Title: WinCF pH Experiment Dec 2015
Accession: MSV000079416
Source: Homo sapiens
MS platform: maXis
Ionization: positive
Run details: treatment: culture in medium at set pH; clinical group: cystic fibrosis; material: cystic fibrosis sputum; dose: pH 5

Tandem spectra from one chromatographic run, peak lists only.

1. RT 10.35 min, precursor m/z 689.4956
over 50%	184.0736 689.5014
20 to 50%	355.0727
5 to 20%	101.0612 124.0876 136.0409 157.1221 183.9081 195.1409 224.0613 227.0503 274.9947 283.0369 285.0974 291.3001 297.1855 300.0643 301.0603 356.0775 357.0616 429.1037 509.4330 549.4816 629.5422 661.4493 685.6655 686.4568 687.4828

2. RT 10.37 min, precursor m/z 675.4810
over 50%	184.0720 675.4805
20 to 50%	123.1171 151.1455 166.0970 615.4810
5 to 20%	104.1090 111.1150 125.1302 181.1949 197.0723 200.0612 214.1078 249.2769 264.2628 268.1604 270.2707 303.3125 380.3966 483.2770 520.3973 536.5106 538.5289 592.2380 605.4109 617.4725 617.5195 673.4986

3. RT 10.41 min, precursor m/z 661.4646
over 50%	661.4650
5 to 20%	124.0864 225.0738 549.3411 550.3372 659.5168
up to 5%	127.0834 133.0637 133.0844 134.0861 152.0428 177.1117 197.0751 226.0732 227.0976 243.0756 264.2650 267.2432 272.2942 294.2414 336.1822 377.1875 393.2751 489.3217 541.4342 543.4807 601.4377 658.5035

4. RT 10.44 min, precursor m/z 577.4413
over 50%	577.4412
20 to 50%	312.2902 515.4077 516.4083 517.4307 575.4335
5 to 20%	153.1652 166.0997 173.0916 177.1612 197.1311 241.1087 247.1966 251.1693 252.1690 256.2625 257.1781 268.3299 349.2388 457.4019 458.3951 515.4449 515.9676 518.4170 520.5737 521.5847 522.3608 529.5206

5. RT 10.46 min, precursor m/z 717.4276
over 50%	184.0732
20 to 50%	497.2786
5 to 20%	185.0770 498.2857 717.4233

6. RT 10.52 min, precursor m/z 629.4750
over 50%	317.2050 629.4768
20 to 50%	373.2280 627.5375
5 to 20%	124.0856 135.0015 176.0938 177.1690 197.1868 206.0922 213.0678 235.0965 239.1770 241.2073 256.0729 268.3004 283.1565 284.2581 318.2054 339.2892 346.3359 349.2434 353.2586 366.3253 429.4774 562.4401 626.5327 627.4485

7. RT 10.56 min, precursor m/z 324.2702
over 50%	324.2709
20 to 50%	322.2552
5 to 20%	99.0131 107.0851 169.0718 179.1457 182.0898 184.2070 186.2223 187.0209 210.0751 265.1351 279.1500 281.1963 282.3141 287.1579 290.1164

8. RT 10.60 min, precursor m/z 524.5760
over 50%	522.5997 524.5767
20 to 50%	322.3440
5 to 20%	129.1309 149.0224 226.2490 227.2535 241.2104 254.2825 268.3019 269.3015 272.2971 273.2943 282.3144 286.3063 303.2728 323.3472 336.3575 373.3884 382.3676 424.4216 425.4190 506.5349 506.5530 506.5654 507.4460 507.5359 522.5174

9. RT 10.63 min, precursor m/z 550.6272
over 50%	270.2769 311.2922
20 to 50%	492.5491 550.6297
5 to 20%	268.2962 282.3109 283.2650 283.3216 284.2701 297.3369 298.3108 372.3559 493.5550 506.5708 547.5188 548.4573 548.5685
up to 5%	98.9874 124.0918 153.1701 177.1611 181.0450 196.0886 255.2466 296.3216 494.1141 502.4475 510.5663

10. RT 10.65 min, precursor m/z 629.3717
over 50%	629.3719
5 to 20%	137.0600 157.1264 180.1152 224.9782 235.1265 236.1976 266.2856 268.2978 269.3102 293.1950 312.2502 313.2710 317.2052 318.2185 319.2238 321.2469 323.2926 324.3041 341.7005 349.2491 355.0873 464.5260 572.4542 575.4221 593.4227 627.5330 627.6030

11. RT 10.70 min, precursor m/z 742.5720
over 50%	184.0731
5 to 20%	603.5350 604.5378 605.5538 683.4948 742.5750

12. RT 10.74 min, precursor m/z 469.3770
over 50%	244.2616 466.4884 466.5296 467.5404 469.3717
20 to 50%	109.1063 155.1420 171.1381 177.1636 179.1057 226.2490 235.2457 240.2672 241.2682 243.2460 251.2478 254.2452 258.2756 268.2939 269.2976 272.2982 282.3107 287.1772 361.3409 380.4159 434.1408 449.2516 451.4993

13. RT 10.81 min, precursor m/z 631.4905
over 50%	631.4916
5 to 20%	167.0720 266.2847 286.3204 311.2996 319.2225 320.2256 321.2397 322.2415 347.2243 377.2686 441.3697 628.5165 629.4921
up to 5%	130.0678 153.1282 165.1301 174.1340 182.0898 254.2915 293.2104 321.2868 338.2667 339.3095 373.2424 376.4600 491.4530 564.4550

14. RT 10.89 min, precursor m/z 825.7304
over 50%	184.0721
5 to 20%	185.0759 186.0730 210.2246 681.5824 709.5141 822.5223 822.6333 823.5433 825.7293
up to 5%	124.0871 189.1662 374.1564 415.2517 432.4686 509.5097 548.5291 597.5900 630.5474 649.4662 665.5992 686.4852 706.5520 762.6068 763.6127 823.3494

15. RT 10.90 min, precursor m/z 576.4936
over 50%	576.4955
5 to 20%	175.1502 184.0770 190.1625 219.2073 239.0627 241.2159 246.2279 252.2281 255.2585 259.2344 265.0923 294.0941 296.3313 338.3426 361.0870 370.3475 389.3419 393.3452 463.3061 464.3125 485.4659 510.8716 515.4574 517.4119 558.4864 571.8357 574.4771

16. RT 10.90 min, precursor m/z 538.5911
over 50%	538.5903
20 to 50%	264.2675 282.3107 536.5713
5 to 20%	105.0723 149.1299 161.0652 167.0973 191.1726 209.0817 225.2077 251.2252 252.2683 265.2693 280.0102 282.3468 283.2580 286.2988 324.3540 336.3548 353.3137 393.2939 424.4157 489.3651 493.4324 506.4375 536.5041 536.6422

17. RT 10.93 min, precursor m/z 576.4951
over 50%	576.4959
20 to 50%	520.5822
5 to 20%	109.1041 111.1190 145.0988 160.1182 179.1694 197.1725 249.2193 254.2467 261.1458 263.2412 282.2837 282.3137 313.3367 323.3312 328.0956 334.1655 340.3167 351.1874 439.1625 458.3966 463.2842 465.3192 517.4249 529.4418 573.4805 574.5405

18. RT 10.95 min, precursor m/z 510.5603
over 50%	510.5613
5 to 20%	254.2844 255.2839 258.2782 282.3148 286.3106 469.3802 492.5448 493.5494 494.5549 508.5531
up to 5%	97.0960 132.0773 133.0982 137.0952 223.0389 226.2544 227.0468 249.2197 287.1756 287.3203 377.2821 384.3618 389.4136 427.3214 455.4078 470.3909 475.4475

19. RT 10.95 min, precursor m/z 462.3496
over 50%	462.3464
20 to 50%	95.0890 111.0774 122.0871 149.1303 159.1140 198.2155 254.2789 266.2823 268.2549 287.1984 292.1278 351.1695 364.3477 368.3352 415.3132 418.3287 435.4545 459.3360 460.3829 460.4205
5 to 20%	97.1038 181.0853 241.1981 311.2751 397.3384 440.1345 459.4127

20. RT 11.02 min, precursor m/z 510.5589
over 50%	510.5583
5 to 20%	254.2805 258.2758 282.3132 492.5439
up to 5%	130.1581 159.0784 166.0992 226.2531 240.1058 240.2637 254.3093 255.2816 259.2806 260.2830 263.1282 269.3036 283.3222 284.3253 286.3097 287.3089 463.4725 469.3722 470.3695 493.5489 494.5448 494.7714 508.5408

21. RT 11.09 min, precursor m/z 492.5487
over 50%	492.5490
20 to 50%	268.2954 490.5168
5 to 20%	97.1020 109.1003 118.0923 124.1075 132.0936 194.1867 196.1112 228.2589 239.1468 242.2432 242.2772 249.2296 257.2741 272.2587 286.3019 296.3282 297.2436 389.3083 401.3474 452.2198 474.4648 476.4761 483.5885 489.3787 490.2384

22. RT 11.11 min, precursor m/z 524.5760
over 50%	524.5775
20 to 50%	254.2821 282.3147 522.5989
5 to 20%	111.1203 134.1051 193.0088 209.2326 251.1607 257.2682 268.2548 268.2993 271.2760 272.2968 283.3163 464.5225 466.5438 482.5270 484.4203 506.4856 506.5417 506.5577 507.5408 508.5591
up to 5%	179.1092 253.1588 264.2693 507.7435

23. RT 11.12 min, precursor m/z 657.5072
over 50%	657.5084
5 to 20%	98.9818 123.0933 123.1198 125.1418 177.1671 191.1134 193.2464 263.2330 265.2462 320.3338 327.1439 327.2410 373.2341 389.2542 404.3206 445.4108 460.3352 461.3167 466.5276 483.5326 584.4821 586.4493 592.5114 596.4713 654.5966 655.5463 655.6215

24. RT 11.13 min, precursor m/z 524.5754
over 50%	524.5767
20 to 50%	522.5951
5 to 20%	132.1004 254.2822 268.2932 272.2958 282.3126 284.2929 464.5188 466.5254 483.5386 506.5463 507.5295
up to 5%	123.1152 183.1161 200.2107 238.2530 242.2772 265.2651 269.3000 272.2160 285.2617 313.1795 465.5286 482.5442 507.5569 507.6082 522.7315

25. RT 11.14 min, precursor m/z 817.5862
over 50%	184.0735
20 to 50%	185.0777 757.5227 814.7263 817.5768
5 to 20%	121.0659 161.1417 164.0088 180.1079 207.9995 211.1718 285.0871 297.6756 313.0845 323.1573 336.2158 466.5344 467.5422 483.3087 491.2425 525.5720 697.5267 746.2950 758.5155 759.5084 760.5807 762.5304 815.7431

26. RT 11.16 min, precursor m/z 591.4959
over 50%	591.4959
20 to 50%	529.4141 531.4743 589.4435 589.4747
5 to 20%	106.0778 153.1311 181.0857 181.2195 222.1941 238.1458 335.3126 344.9693 359.2063 431.4622 448.4276 466.5219 466.5501 469.4511 470.4337 471.4379 529.4587 530.4317 530.4417 530.4594 532.4819 533.3829 589.6087

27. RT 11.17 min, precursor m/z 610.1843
over 50%	283.2634 285.0092 355.0687
20 to 50%	123.1152 149.0457 221.0801 239.0934 255.2338 281.0516 299.0596 300.0629 356.0697 357.0752
5 to 20%	138.0655 147.0653 222.0857 249.1387 282.3166 311.2932 366.3738 401.9890 419.0011 518.5049 607.4788 607.5238 607.5910 608.4729 608.5099

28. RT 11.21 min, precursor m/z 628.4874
over 50%	560.4981
20 to 50%	561.5042
5 to 20%	107.0624 113.0976 133.0849 137.1347 267.1878 309.2404 313.2708 342.3091 344.1563 345.3670 465.4341 562.5026 571.4742 573.4351
up to 5%	109.1021 111.1129 126.1328 138.0627 152.1163 181.0771 213.1431 355.2792 560.5938 585.4457 622.7502 625.5722

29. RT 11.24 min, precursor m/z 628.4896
over 50%	560.5029
20 to 50%	561.5078
5 to 20%	174.1525 562.5125 563.5019 569.4919 571.4634
up to 5%	123.1172 163.1564 181.0855 199.1767 249.2639 271.2164 282.3151 300.3049 346.2438 355.2794 463.4014 558.5674 567.5959

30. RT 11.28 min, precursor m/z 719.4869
over 50%	184.0719
5 to 20%	185.0737 717.5313 719.4796
up to 5%	164.0060 466.5341 577.5040 715.4872

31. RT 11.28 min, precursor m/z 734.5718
over 50%	184.0730
5 to 20%	185.0746 466.5301 591.5482 731.5417 732.5391 734.5645
up to 5%	339.2881 590.5593 671.5417 732.6486

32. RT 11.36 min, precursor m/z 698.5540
over 50%	253.0677 560.4984
20 to 50%	339.2916 561.4990
5 to 20%	135.0084 145.1038 151.1471 157.0868 164.0087 166.0955 174.9981 181.0505 209.0769 235.0564 238.0807 266.2822 279.2629 325.2111 327.1429 337.2716 372.2867 388.2532 399.3896 413.2981 483.5438 553.3359 563.4999 608.4818

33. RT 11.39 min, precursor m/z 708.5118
over 50%	607.3913 663.4537
20 to 50%	551.3291 552.3278 608.3958 664.4547 706.5559
5 to 20%	183.2078 223.2026 272.2915 304.1586 323.1681 350.1576 462.2899 497.2929 504.0093 564.5572 576.5209 609.3963 615.3873 639.4954 642.8642 662.4667 663.5427 665.4462 687.4715 688.4764 705.5331

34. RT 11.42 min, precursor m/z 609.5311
over 50%	609.5368
20 to 50%	282.3192
5 to 20%	118.0857 119.9287 135.0918 137.0931 165.1712 184.0913 207.1698 239.0944 239.1436 244.2646 257.2071 283.2621 293.1688 297.3189 310.2453 323.3216 355.0736 373.0971 475.4871 480.5026 487.4341 495.2555 550.5627 563.3607 579.7278 607.4956

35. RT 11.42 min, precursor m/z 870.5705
over 50%	207.1230
20 to 50%	150.0649 208.1065 209.1041
5 to 20%	148.0861 164.0795 165.1128 178.1205 205.1306 206.1279 206.1867 206.8923 207.1984 208.1415 210.1082 213.1175 467.2953 685.4282
up to 5%	166.1085 184.0778 189.1176 190.1030 204.1133 211.1342 212.1985 323.1143 686.4291 808.6279

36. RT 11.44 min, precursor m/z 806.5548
over 50%	144.1128
20 to 50%	143.0805 147.0888
5 to 20%	121.0636 124.0888 125.0792 139.0919 140.0852 141.0745 141.1004 143.1201 144.0786 145.0809 145.1211 146.0946 146.1595 148.0870 184.0694 199.1430 207.9973 307.0941 361.2725 386.3483 446.3455 663.4550 686.4557 741.6638 750.5090

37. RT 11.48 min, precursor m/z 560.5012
over 50%	560.5013
20 to 50%	558.5569
5 to 20%	282.2767 306.2766 307.2777
up to 5%	137.0558 138.1121 193.1133 207.1325 265.2649 280.2587 281.2567 281.3000 284.2987 285.9804 287.1616 299.3082 300.3037 323.3058 357.2344 361.3264 431.2553 491.3170 499.4359 500.4804 504.7946 525.3619 558.4908

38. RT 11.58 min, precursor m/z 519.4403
over 50%	254.2413 255.2518 264.2602 282.2789 504.5105 516.4910
20 to 50%	113.1293 127.1507 149.0259 155.1024 165.0866 167.1465 178.1201 222.1786 242.2828 252.2654 256.2644 270.3197 282.3107 323.3138 352.3660 407.4708 481.3517 493.3010 502.4828 516.3736 517.4252 517.4601

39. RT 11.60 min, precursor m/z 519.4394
over 50%	254.2475 282.2791 504.5179 517.5428
20 to 50%	68.0443 105.0684 130.1582 133.0612 153.0517 166.0968 242.2547 256.2634 259.0906 275.0166 283.2809 284.2911 291.2242 319.0454 375.2839 398.3805 429.3201 454.0716 457.3985 473.3553 479.3992 516.4271 517.3491 517.6611

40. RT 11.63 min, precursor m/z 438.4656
over 50%	438.4665
20 to 50%	312.3239 313.3363
5 to 20%	98.0983 110.0595 112.1085 116.1068 123.0423 142.1547 181.0829 184.9743 215.0779 229.2450 242.2400 242.2895 243.2527 275.2054 279.0906 284.2901 285.2997 286.3168 326.3418 339.1782 362.3853 377.2517 381.3322 436.2278 436.3937

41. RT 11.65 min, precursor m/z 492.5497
over 50%	492.5499
5 to 20%	96.9200 111.1174 115.0917 123.1152 124.0920 125.1328 173.1338 175.9623 176.0388 184.1130 191.0692 193.1715 209.1026 240.2641 242.2789 249.0571 263.1617 272.2883 281.2537 286.3088 300.3053 303.1160 381.2705 488.2599 489.3455 489.4599 490.5396

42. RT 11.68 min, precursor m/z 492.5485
over 50%	492.5504
5 to 20%	109.0255 110.0699 111.0900 111.1172 128.1413 137.1301 139.1536 158.1501 162.9965 165.1660 171.0266 228.2287 240.2685 242.2794 254.2823 270.2449 286.3032 380.3273 381.2738 447.4340 450.2599 478.3042 489.1645 489.3830 489.5471 490.4587 490.5238

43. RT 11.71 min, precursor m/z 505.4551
over 50%	256.2621 503.4350
20 to 50%	111.1149 114.0932 164.0230 177.1635 183.1749 194.1861 235.1632 240.2570 252.2695 254.2914 269.1473 270.3161 275.2442 285.2976 294.3058 316.2960 339.2944 345.2042 366.4104 391.2116 449.1670 458.4112 468.4290 491.5139 503.3606 503.5252

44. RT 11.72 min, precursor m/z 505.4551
over 50%	120.9692 138.1257 170.1589 195.0957 213.1603 232.8945 252.2594 256.2572 275.1353 284.2885 491.4610 505.4565
20 to 50%	93.0721 109.1020 153.0493 205.0828 242.2144 270.2671 275.1946 280.0836 292.2496 389.2873 450.4908 488.4381 488.4820 495.2229 502.4510 502.5373

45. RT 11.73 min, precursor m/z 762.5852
over 50%	184.0714
5 to 20%	185.0736 759.5699 760.5788 762.5845
up to 5%	125.0006 707.4913

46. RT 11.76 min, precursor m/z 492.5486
over 50%	492.5500
5 to 20%	100.1101 125.1305 126.0260 150.9739 152.1511 158.9663 170.0921 176.0730 194.1923 221.1669 231.0938 236.0856 240.2763 242.2824 252.2641 254.2803 265.0515 271.3050 282.2747 282.3047 289.1325 309.3217 329.1707 403.3131 436.3109 452.4904 490.5421

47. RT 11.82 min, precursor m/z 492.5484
over 50%	492.5495
5 to 20%	97.0665 110.0688 112.1083 142.1047 155.0058 169.0666 217.1845 223.1455 230.9875 253.2684 254.2805 268.3042 270.3124 287.0566 287.1745 291.1566 293.1375 311.1381 321.0906 321.2010 324.3618 325.2144 387.2508 446.2944 450.4954 452.4891 490.4994

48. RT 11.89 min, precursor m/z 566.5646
over 50%	311.2911 566.5635
20 to 50%	284.2998 563.5165
5 to 20%	95.0891 99.0034 122.0828 139.1490 173.0605 223.0956 255.2851 269.1351 282.3180 283.3176 286.2731 287.3167 289.2102 300.2838 301.0842 313.1724 317.1355 330.3366 364.3900 388.3440 468.4005 504.5670 564.6108 564.7205

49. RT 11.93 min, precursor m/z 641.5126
over 50%	641.5089
5 to 20%	95.0872 97.1040 109.0755 123.0932 131.0880 133.0870 152.1487 171.1204 195.0077 237.1835 244.2120 269.3148 286.3036 311.2863 321.1237 353.2371 353.3417 387.4633 427.2115 483.5407 504.5228 510.5571 574.5296 583.5205 585.4804 585.5353 639.5623

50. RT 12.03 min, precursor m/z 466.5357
over 50%	466.5339
5 to 20%	98.0958 123.0800 125.1284 126.1265 136.0804 156.1097 171.1387 182.1896 211.1750 226.2507 241.2667 242.2823 244.1003 249.1169 252.2738 261.1052 277.1418 284.2946 286.3104 324.1841 348.1372 366.3740 464.3784 464.5198
up to 5%	224.2286 235.1307 268.3013

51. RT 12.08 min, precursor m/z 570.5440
over 50%	311.2930
20 to 50%	312.2950
5 to 20%	79.0031 110.0720 113.1316 121.0614 124.0889 159.0789 173.1309 242.2471 245.1195 254.2790 269.2752 283.2647 291.2249 300.3255 304.2830 311.2563 313.3033 321.0235 418.2599 522.5269 567.5687 567.6190 568.4297 568.5629 568.6307 570.5503
